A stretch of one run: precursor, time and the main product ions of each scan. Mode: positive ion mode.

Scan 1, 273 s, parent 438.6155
117.033 3
135.046 2
145.028 46
149.062 3
177.055 100
178.057 9
248.127 3
265.155 13
266.160 2

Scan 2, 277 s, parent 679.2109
130.065 9
131.069 1
176.070 2
177.052 6
178.058 1
207.066 3
329.083 2
339.103 2
348.099 1
517.151 3
595.684 1
676.702 2
679.211 100

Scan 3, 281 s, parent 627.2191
130.064 65
131.048 7
131.071 13
172.077 13
207.070 7
262.108 6
394.084 5
542.010 6
623.024 7
624.036 100
625.037 13

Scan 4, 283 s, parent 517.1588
130.065 19
131.068 3
176.070 1
177.058 4
207.064 1
232.028 1
250.041 2
268.048 4
274.037 2
292.046 1
316.048 2
334.054 2
376.066 1
517.158 100

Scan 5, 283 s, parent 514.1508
130.065 100
131.070 10
145.031 1
177.054 6
198.054 2
207.066 2
250.036 2
259.119 2
268.052 1
288.045 1
407.085 2

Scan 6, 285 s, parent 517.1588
130.065 10
131.075 6
177.052 12
342.098 5
517.160 100

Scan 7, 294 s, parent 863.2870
130.065 19
131.066 2
147.046 2
162.055 2
172.074 6
175.039 10
177.052 2
207.066 100
208.068 8
209.069 3
225.076 2
351.109 6
369.118 10
370.123 3

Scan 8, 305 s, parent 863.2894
127.039 4
130.064 21
131.068 3
147.043 3
162.053 3
172.076 2
175.039 5
177.056 3
207.066 100
208.068 12
351.107 4
369.119 11
370.126 4
477.169 3

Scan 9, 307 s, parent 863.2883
127.041 2
130.065 20
131.068 2
147.045 2
172.076 5
175.039 11
176.044 2
207.065 100
208.068 14
351.109 6
352.116 2
369.119 7
370.125 2
477.163 4

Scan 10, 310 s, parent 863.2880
130.066 12
131.069 2
147.044 1
172.075 6
175.039 8
207.065 100
208.068 12
209.073 2
225.078 2
351.107 6
352.115 1
369.119 11
370.122 2
480.164 1

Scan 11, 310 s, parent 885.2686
130.066 7
177.055 5
207.065 28
882.253 4
885.268 100

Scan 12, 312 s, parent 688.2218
147.045 5
175.039 18
207.065 100
208.070 15
225.074 3
351.106 9
363.077 4
369.120 6

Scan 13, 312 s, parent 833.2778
127.039 4
130.065 25
131.068 3
145.028 9
146.060 7
172.075 12
174.055 6
177.055 100
178.058 12
192.067 6
264.102 3
321.095 5
336.108 3
339.106 13

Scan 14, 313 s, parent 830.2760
130.064 26
144.084 4
145.028 5
146.059 7
172.073 12
174.056 10
177.055 100
178.057 8
192.067 7
195.066 4
207.063 5
264.103 6
339.107 12
573.487 3

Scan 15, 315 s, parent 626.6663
130.064 4
393.971 4
475.996 4
476.994 3
478.007 4
478.986 4
541.008 14
542.008 5
559.030 4
560.026 4
622.023 5
623.034 100
624.033 65
625.034 10

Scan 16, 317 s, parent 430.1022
117.034 8
145.028 41
146.031 4
149.059 7
158.995 8
173.012 5
177.008 12
177.055 100
178.057 10
201.006 5
219.018 6
261.025 5
287.044 18
329.059 4

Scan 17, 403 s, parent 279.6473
86.097 15
104.109 29
125.000 50
136.930 17
154.942 17
172.953 11
180.958 15
181.027 13
184.073 100
190.962 11
198.969 16
216.978 23
217.985 9
240.100 27

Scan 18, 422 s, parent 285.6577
86.097 10
104.107 27
112.991 15
131.003 19
136.932 16
149.012 10
154.940 9
172.952 9
180.958 14
184.074 100
190.964 15
198.967 25
216.977 26
228.976 20

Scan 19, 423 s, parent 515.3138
86.098 8
104.107 54
146.983 16
184.075 9
313.275 27
314.277 6
449.199 5
459.249 100
460.256 19
467.211 5
478.328 20
485.775 5
486.281 5
515.314 9

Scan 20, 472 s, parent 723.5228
85.102 5
184.078 5
239.235 11
270.316 12
313.276 10
551.506 100
552.506 43
553.523 5

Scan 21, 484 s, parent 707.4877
133.085 2
291.232 3
707.494 100

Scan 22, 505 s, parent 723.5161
81.069 2
83.085 2
85.104 2
95.085 3
97.099 3
111.118 3
184.073 6
239.239 14
313.273 11
551.505 100
552.508 31
553.517 4
721.507 62
723.523 5

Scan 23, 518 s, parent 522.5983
184.073 8
270.307 4
522.598 100

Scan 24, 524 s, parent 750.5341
85.102 3
109.101 4
137.136 3
195.002 4
239.237 6
265.253 6
313.270 4
339.292 4
575.503 3
577.520 100
578.522 31
579.530 15
580.538 5
589.481 3

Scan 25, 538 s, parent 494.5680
71.089 3
184.075 4
494.567 100

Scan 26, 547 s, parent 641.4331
303.144 6
641.435 100

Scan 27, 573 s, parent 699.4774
578.518 3
599.504 10
601.506 4
603.534 5
699.476 100

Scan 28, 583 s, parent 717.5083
117.092 10
239.236 15
337.279 8
389.252 12
447.290 17
505.331 15
551.500 7
563.373 7
564.379 6
573.480 7
575.505 100
576.505 36
577.518 25
621.424 7

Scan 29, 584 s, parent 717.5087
117.089 10
175.133 12
239.238 9
263.235 9
282.272 7
306.278 7
389.253 8
447.296 12
505.333 15
563.374 8
575.505 100
576.509 36
577.513 26
679.462 8

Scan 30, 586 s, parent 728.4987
184.075 5
277.215 4
337.099 5
552.504 7
553.508 8
589.488 4
728.496 100

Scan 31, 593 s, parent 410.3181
109.103 4
121.102 6
150.068 13
151.075 100
152.079 12
163.150 4
165.092 5
189.091 18
191.106 18
203.107 10
205.122 7
206.133 5
217.122 4
218.129 5

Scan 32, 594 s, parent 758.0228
125.000 2
184.073 100
185.077 5
615.500 1
755.464 1
758.018 10

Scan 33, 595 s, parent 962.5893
337.270 1
681.348 5
682.349 2
683.362 6
684.364 2
799.535 1
962.590 100

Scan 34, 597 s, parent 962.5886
335.258 2
337.274 1
681.350 6
682.348 2
683.363 5
684.364 2
833.467 1
962.590 100

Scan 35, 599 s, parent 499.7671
169.016 6
176.985 5
185.012 6
189.004 11
191.003 7
203.016 8
205.001 5
225.046 7
335.152 5
337.164 10
337.272 5
496.574 100
497.289 5
497.577 25

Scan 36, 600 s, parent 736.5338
99.080 2
120.964 2
184.073 13
185.072 2
306.279 1
597.491 4
598.487 2
599.501 2
619.468 4
620.473 2
717.453 5
736.534 100

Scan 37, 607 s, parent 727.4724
285.246 7
337.274 6
338.274 2
548.476 2
551.506 6
552.509 23
553.510 5
603.536 2
649.417 2
704.987 2
705.489 3
725.427 2
725.503 2
727.471 100

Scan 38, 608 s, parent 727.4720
87.046 2
137.132 2
239.233 2
285.243 5
313.275 3
551.509 5
552.511 15
553.511 5
704.472 5
704.971 4
705.458 2
727.473 100

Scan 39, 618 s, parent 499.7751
181.057 9
185.008 13
186.978 7
187.006 7
189.007 15
200.995 7
203.022 8
205.020 7
335.167 8
337.161 18
337.273 23
339.165 11
496.575 100
497.579 13

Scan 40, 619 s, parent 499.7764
167.039 6
174.987 8
185.013 11
188.966 6
189.005 22
203.022 7
205.022 7
241.054 7
335.152 11
337.162 14
337.276 21
338.277 7
496.574 100
497.580 21

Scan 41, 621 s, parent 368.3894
144.139 31
368.391 100

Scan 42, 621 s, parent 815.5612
125.001 1
184.073 76
185.078 5
186.121 1
389.247 2
505.330 1
621.418 1
795.552 1
812.619 3
813.511 8
813.625 1
815.558 100

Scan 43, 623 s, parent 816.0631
117.094 2
184.074 100
185.076 8
186.079 3
505.336 2
551.504 2
812.627 3
813.513 3
813.626 3
814.539 10
816.062 77

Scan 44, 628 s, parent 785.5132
184.074 100
185.077 6
417.247 1
475.291 1
591.368 1
647.592 2
707.448 1
762.510 2
782.559 1
783.566 2
785.513 60

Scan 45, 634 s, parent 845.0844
117.090 1
175.130 1
184.071 2
505.335 4
506.345 2
563.376 1
577.518 2
621.418 1
798.499 1
843.513 7
843.567 11
845.083 100

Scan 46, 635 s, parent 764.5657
184.074 91
185.076 13
262.255 5
577.518 13
761.477 3
761.583 9
762.596 5
764.565 100

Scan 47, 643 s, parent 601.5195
121.101 5
599.508 11
601.522 100

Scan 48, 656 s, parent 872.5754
157.123 1
200.118 2
203.131 1
475.289 2
533.331 3
575.505 1
591.368 3
649.419 3
707.457 2
765.505 2
766.511 1
823.532 2
870.100 3
872.578 100

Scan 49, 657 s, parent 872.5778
87.044 4
200.121 2
417.243 2
475.294 3
476.287 2
533.330 2
575.504 3
591.372 3
599.503 2
649.415 3
707.445 1
765.496 3
870.598 3
872.577 100

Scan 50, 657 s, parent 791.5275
184.075 5
337.272 1
483.293 1
511.284 5
512.291 1
513.302 1
535.290 8
536.297 2
615.497 3
616.492 1
788.613 1
789.549 4
789.625 1
791.530 100

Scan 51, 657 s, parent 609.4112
280.266 9
282.281 7
299.304 7
310.313 7
313.275 9
327.336 7
337.271 6
563.557 7
607.523 6
609.412 100

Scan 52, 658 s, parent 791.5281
184.073 6
263.235 1
337.274 1
483.288 1
509.316 1
511.287 6
512.293 1
535.287 10
536.294 2
615.495 4
616.500 1
657.510 1
789.549 8
791.528 100

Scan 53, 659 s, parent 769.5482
184.077 5
195.003 17
239.241 8
262.254 8
263.236 11
313.274 100
314.276 19
337.274 70
338.279 21
339.282 6
575.508 35
576.514 10
590.551 7
597.484 8

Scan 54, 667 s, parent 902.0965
200.123 2
417.246 3
475.292 3
533.331 2
591.367 2
592.383 1
649.420 3
707.457 3
765.494 2
823.536 2
881.576 1
899.112 2
899.622 3
902.098 100

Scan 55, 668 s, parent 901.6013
87.043 1
200.125 1
261.163 1
475.291 2
533.338 2
534.334 2
591.369 2
649.419 3
707.450 3
765.494 1
766.493 1
823.549 1
899.146 2
901.596 100

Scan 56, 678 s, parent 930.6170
99.080 3
157.125 2
200.127 2
475.286 3
533.326 3
575.498 3
591.372 3
592.375 2
603.527 2
604.537 3
707.451 2
765.493 3
928.642 2
930.618 100

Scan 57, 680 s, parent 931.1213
417.247 3
475.292 2
533.322 2
575.501 2
591.375 3
603.534 4
649.413 2
707.445 2
823.537 2
928.653 3
929.144 2
931.120 100

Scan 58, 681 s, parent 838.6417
184.075 2
662.603 1
838.638 100

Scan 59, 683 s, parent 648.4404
647.367 4
647.428 15
647.760 11
648.108 88
648.442 100
648.775 71

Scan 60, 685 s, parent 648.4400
438.786 2
447.301 2
496.325 2
621.412 2
648.441 100

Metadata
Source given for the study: food metagenome
Acquired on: maXis
Study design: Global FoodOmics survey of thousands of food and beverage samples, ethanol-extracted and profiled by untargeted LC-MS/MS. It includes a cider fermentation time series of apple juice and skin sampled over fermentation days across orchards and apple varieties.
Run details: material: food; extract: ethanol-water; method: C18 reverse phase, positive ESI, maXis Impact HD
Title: GFOP - Food - Plate1-26;28
Repository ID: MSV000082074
